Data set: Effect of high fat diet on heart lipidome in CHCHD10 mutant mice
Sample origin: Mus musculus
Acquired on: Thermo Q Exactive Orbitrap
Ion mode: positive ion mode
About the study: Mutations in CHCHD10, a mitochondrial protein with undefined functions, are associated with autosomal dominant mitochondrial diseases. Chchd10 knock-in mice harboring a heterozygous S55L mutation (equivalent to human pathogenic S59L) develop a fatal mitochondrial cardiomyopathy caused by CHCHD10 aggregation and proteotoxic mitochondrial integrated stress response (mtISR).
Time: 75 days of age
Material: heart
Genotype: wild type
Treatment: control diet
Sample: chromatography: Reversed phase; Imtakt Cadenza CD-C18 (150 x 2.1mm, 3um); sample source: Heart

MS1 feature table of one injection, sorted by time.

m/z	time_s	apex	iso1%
367.3354	1385	1.6e6	-
611.5544	1385	1.5e6	60
731.5740	1385	1.5e6	-
482.3344	1385	1.4e6	-
381.3512	1385	1.4e6	-
643.4719	1385	1.4e6	-
371.2213	1385	1.3e6	-
725.5479	1385	1.2e6	-
339.3043	1385	6.9e5	-
355.3353	1385	6.7e5	-
435.3979	1385	6.0e5	-
355.2261	1385	5.9e5	-
383.3669	1385	5.8e5	-
333.2054	1385	4.3e5	-
421.3819	1385	4.0e5	-
575.4086	1386	4.0e6	46
327.3040	1386	3.5e6	19
545.5081	1386	2.8e6	57
465.4451	1386	2.2e6	-
319.1899	1386	2.0e6	-
463.4291	1386	1.9e6	-
413.2681	1386	1.9e6	-
673.5124	1386	1.8e6	-
381.2421	1386	1.6e6	-
590.4277	1386	1.6e6	-
537.3924	1386	1.5e6	-
543.4915	1386	1.3e6	-
353.3199	1386	1.2e6	-
273.2572	1386	1.2e6	-
407.3659	1386	1.0e6	-
449.4135	1386	7.5e5	-
475.4295	1386	6.2e5	-
597.5383	1386	6.1e5	-
345.2058	1386	5.9e5	-
483.3464	1386	4.8e5	-
531.4928	1386	4.7e5	-
385.2370	1386	4.5e5	-
531.4076	1387	2.7e6	-
313.2885	1387	1.5e6	-
359.2214	1387	1.2e6	-
